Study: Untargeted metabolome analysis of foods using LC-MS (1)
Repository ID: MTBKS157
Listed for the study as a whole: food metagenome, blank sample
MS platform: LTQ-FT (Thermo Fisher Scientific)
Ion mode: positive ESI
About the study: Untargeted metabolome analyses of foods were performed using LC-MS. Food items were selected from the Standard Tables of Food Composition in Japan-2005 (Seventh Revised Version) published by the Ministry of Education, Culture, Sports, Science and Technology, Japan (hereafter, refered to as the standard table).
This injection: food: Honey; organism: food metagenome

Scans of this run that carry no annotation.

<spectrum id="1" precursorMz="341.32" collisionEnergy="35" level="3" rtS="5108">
<mzs>121.122 135.281 145.106 172.962 184.946 186.987 198.981 201.225 205.023 214.945 247.270 251.168 305.427 313.493 323.270</mzs>
<intensities>8.6 2.8 4.5 22.4 10.9 3.2 4.4 6.6 15.5 12.1 4.2 54.0 2.0 5.7 100.0</intensities>
</spectrum>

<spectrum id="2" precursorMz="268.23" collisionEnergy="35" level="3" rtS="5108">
<mzs>149.206 183.897 212.074 252.100</mzs>
<intensities>1.5 1.7 100.0 4.9</intensities>
</spectrum>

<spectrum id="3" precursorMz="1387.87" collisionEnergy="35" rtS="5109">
<mzs>529.747 656.673 774.307 853.553 1023.808 1351.875 1364.821 1370.958</mzs>
<intensities>21.5 67.0 100.0 75.6 18.4 18.6 36.3 19.3</intensities>
</spectrum>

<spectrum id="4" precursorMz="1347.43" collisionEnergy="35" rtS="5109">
<mzs>1239.945 1324.848</mzs>
<intensities>62.2 100.0</intensities>
</spectrum>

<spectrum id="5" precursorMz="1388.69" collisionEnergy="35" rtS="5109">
<mzs>824.202 1243.160</mzs>
<intensities>70.8 100.0</intensities>
</spectrum>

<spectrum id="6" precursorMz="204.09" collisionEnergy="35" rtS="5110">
<mzs>95.974 97.033 109.875 113.979 125.961 126.974 137.945 140.073 144.016 144.977 150.057 155.910 161.877 167.970 185.998</mzs>
<intensities>20.3 1.4 1.4 65.8 23.7 3.6 35.1 1.2 20.4 1.8 9.6 20.6 1.7 100.0 31.6</intensities>
</spectrum>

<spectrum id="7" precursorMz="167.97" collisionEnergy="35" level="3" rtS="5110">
<mzs>79.735 83.953 97.845 99.170 107.874 109.945 122.099 124.221 126.120 126.785 137.979 150.009</mzs>
<intensities>3.0 3.1 5.6 4.3 2.3 100.0 8.1 2.3 44.2 2.7 23.7 79.2</intensities>
</spectrum>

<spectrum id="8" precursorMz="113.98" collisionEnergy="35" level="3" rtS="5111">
<mzs>95.975</mzs>
<intensities>100.0</intensities>
</spectrum>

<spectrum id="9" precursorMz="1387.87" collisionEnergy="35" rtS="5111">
<mzs>794.003 855.105</mzs>
<intensities>100.0 15.4</intensities>
</spectrum>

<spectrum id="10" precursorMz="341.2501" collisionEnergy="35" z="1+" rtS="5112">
<mzs>121.078 133.049 135.036 142.897 147.050 150.811 172.978 186.910 200.909 215.180 217.156 231.241 271.269 283.110 305.363 313.186 323.222 323.862</mzs>
<intensities>3.1 2.7 1.5 1.7 2.0 2.3 2.6 3.5 1.8 4.3 1.6 4.2 1.7 2.5 1.9 2.3 100.0 1.8</intensities>
</spectrum>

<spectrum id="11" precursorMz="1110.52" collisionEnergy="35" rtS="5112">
<mzs>364.901 732.793 960.023 1018.554 1028.006 1065.572 1093.094</mzs>
<intensities>15.3 52.1 100.0 66.2 21.4 53.2 25.3</intensities>
</spectrum>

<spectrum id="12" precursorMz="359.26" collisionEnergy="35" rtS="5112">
<mzs>135.020 186.996 190.918 204.877 233.222 237.231 247.165 251.175 265.206 273.065 275.159 310.307 313.287 315.330 323.254 327.161 341.229 342.289</mzs>
<intensities>1.4 1.4 1.6 1.4 2.5 1.1 3.3 18.9 11.2 1.2 1.3 1.4 1.5 1.5 2.0 1.9 100.0 1.5</intensities>
</spectrum>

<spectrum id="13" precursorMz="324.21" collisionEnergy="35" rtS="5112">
<mzs>212.046 268.230 306.135</mzs>
<intensities>3.6 100.0 3.5</intensities>
</spectrum>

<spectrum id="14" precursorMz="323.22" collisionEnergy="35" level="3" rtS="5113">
<mzs>121.117 137.119 149.113 154.883 163.033 169.121 171.216 183.114 187.478 197.112 219.072 225.169 245.276 247.236 281.263 287.343 295.218 305.324</mzs>
<intensities>7.2 16.5 28.8 9.9 13.0 25.6 15.2 48.2 9.0 43.0 11.1 7.5 51.2 36.1 7.6 11.9 18.0 100.0</intensities>
</spectrum>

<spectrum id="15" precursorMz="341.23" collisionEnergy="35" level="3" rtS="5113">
<mzs>129.116 132.980 135.051 150.875 159.118 163.137 215.140 217.340 229.300 233.477 247.063 251.371 253.081 259.218 283.413 299.313 305.201 323.348</mzs>
<intensities>10.6 8.7 13.9 19.2 13.6 10.3 7.0 5.7 25.3 10.4 36.8 14.9 5.4 11.2 16.7 8.3 8.0 100.0</intensities>
</spectrum>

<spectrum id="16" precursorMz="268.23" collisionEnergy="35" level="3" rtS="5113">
<mzs>98.330 166.014 182.996 183.961 212.172 223.856 252.199</mzs>
<intensities>1.3 2.8 1.2 1.7 100.0 1.1 2.4</intensities>
</spectrum>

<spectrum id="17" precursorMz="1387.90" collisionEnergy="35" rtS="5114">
<mzs>1042.269 1176.142 1259.181</mzs>
<intensities>36.6 100.0 88.9</intensities>
</spectrum>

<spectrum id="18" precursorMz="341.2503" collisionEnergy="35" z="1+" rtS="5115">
<mzs>108.928 116.873 120.978 135.083 143.141 147.091 149.137 151.132 161.092 169.126 183.153 187.046 227.037 231.203 247.141 251.263 284.988 323.308</mzs>
<intensities>3.4 1.5 4.3 7.0 1.4 2.3 2.0 3.7 1.2 1.2 1.3 1.2 2.8 2.6 5.5 6.0 1.7 100.0</intensities>
</spectrum>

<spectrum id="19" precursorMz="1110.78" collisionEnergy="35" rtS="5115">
<mzs>458.751 513.329 549.505 636.416 749.665 818.341 843.298 855.233 884.448 932.017 1000.256 1023.582 1059.491 1063.522 1070.283 1072.583 1092.229 1093.014</mzs>
<intensities>4.9 3.9 5.3 5.6 3.8 8.7 10.8 25.4 14.0 15.3 12.5 4.0 14.1 8.5 13.0 8.1 100.0 5.6</intensities>
</spectrum>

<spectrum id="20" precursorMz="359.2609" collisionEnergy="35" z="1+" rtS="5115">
<mzs>106.971 137.131 149.122 175.090 183.057 191.206 225.253 243.116 245.195 247.240 249.195 251.252 267.137 328.058 331.273 341.272 342.237 350.294</mzs>
<intensities>1.4 1.3 2.5 1.7 2.2 3.7 1.3 1.4 2.3 2.5 3.1 21.9 2.4 2.8 1.7 100.0 2.8 1.5</intensities>
</spectrum>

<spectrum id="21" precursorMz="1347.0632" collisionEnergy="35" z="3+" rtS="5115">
<mzs>1892.595 1897.353 1907.361 1910.088 1915.923 1916.952 1950.738 1963.400 1968.547 1969.210 1973.289 1975.532 1980.475 1983.847 1984.710 1986.219 1988.682 1996.769</mzs>
<intensities>100.0 7.3 40.6 8.3 4.8 13.3 10.7 6.1 11.3 27.5 19.9 4.1 17.6 73.7 42.6 37.4 24.6 14.9</intensities>
</spectrum>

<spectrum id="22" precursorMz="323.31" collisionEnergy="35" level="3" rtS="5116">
<mzs>95.224 134.740 143.084 165.204 166.852 169.087 182.991 197.050 211.217 218.601 245.324 247.233 253.496 265.207 277.356 287.276 295.132 305.364</mzs>
<intensities>8.3 7.9 7.4 8.0 9.0 19.9 92.4 14.8 14.1 7.2 41.0 28.3 10.4 7.6 9.0 8.8 36.1 100.0</intensities>
</spectrum>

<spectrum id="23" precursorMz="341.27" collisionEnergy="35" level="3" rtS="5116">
<mzs>105.028 110.925 145.130 148.410 151.372 159.041 163.047 169.351 177.072 187.463 211.104 233.091 239.139 243.355 245.157 247.200 251.409 323.436</mzs>
<intensities>4.6 8.8 10.7 6.1 3.7 7.3 5.3 20.6 8.6 5.0 17.5 16.1 9.0 14.1 18.8 37.1 37.8 100.0</intensities>
</spectrum>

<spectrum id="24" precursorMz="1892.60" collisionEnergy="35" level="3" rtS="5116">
<mzs>1240.837 1707.266 1797.513 1801.466 1806.594 1822.129 1825.031 1844.206 1845.913 1855.841 1856.599 1870.291 1880.201 1881.203 1884.785 1886.847 1889.625 1890.829</mzs>
<intensities>11.3 28.1 18.3 48.6 17.7 10.2 23.1 36.7 16.8 29.0 25.9 21.0 16.0 100.0 10.2 12.0 10.6 13.9</intensities>
</spectrum>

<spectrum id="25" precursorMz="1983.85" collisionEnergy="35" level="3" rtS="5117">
<mzs>1752.911 1761.321 1908.030 1909.842 1917.293 1919.544 1933.516 1941.591 1947.428 1949.936 1955.988 1961.500 1963.500 1969.660 1970.983 1971.858 1974.557 1980.527</mzs>
<intensities>41.6 28.2 33.1 68.9 64.0 24.1 82.8 23.7 62.0 29.0 79.4 39.8 26.8 25.9 91.1 26.3 100.0 60.4</intensities>
</spectrum>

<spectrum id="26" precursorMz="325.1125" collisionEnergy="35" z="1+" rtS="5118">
<mzs>127.004 144.864 162.913 199.190 212.201 216.875 223.095 228.905 240.746 247.053 259.158 268.211 269.252 271.001 288.893 307.188</mzs>
<intensities>1.9 4.5 5.5 1.2 3.4 1.2 1.2 1.1 1.0 2.5 2.6 100.0 39.0 8.6 41.6 15.5</intensities>
</spectrum>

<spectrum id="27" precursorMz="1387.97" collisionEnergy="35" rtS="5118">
<mzs>1309.225</mzs>
<intensities>100.0</intensities>
</spectrum>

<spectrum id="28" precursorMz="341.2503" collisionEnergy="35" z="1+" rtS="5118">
<mzs>120.885 135.086 142.895 146.988 148.952 160.986 183.124 226.953 231.208 247.281 284.992 305.375 313.309 323.323</mzs>
<intensities>3.8 3.7 1.4 1.1 2.1 1.4 1.5 1.0 2.4 5.5 1.5 3.5 1.5 100.0</intensities>
</spectrum>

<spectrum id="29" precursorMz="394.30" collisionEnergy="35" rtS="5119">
<mzs>141.089 150.186 201.225 204.217 215.171 236.883 243.134 271.266 296.302 323.314 335.327 341.221 350.727 353.075 359.158 363.159 374.389 376.272</mzs>
<intensities>10.8 7.3 10.7 11.3 15.1 6.8 18.3 11.3 14.1 7.0 8.7 80.7 9.3 8.7 26.9 21.1 12.6 100.0</intensities>
</spectrum>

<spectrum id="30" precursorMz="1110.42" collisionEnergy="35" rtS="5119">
<mzs>845.589 922.570 1006.574 1091.894</mzs>
<intensities>14.2 18.4 31.9 100.0</intensities>
</spectrum>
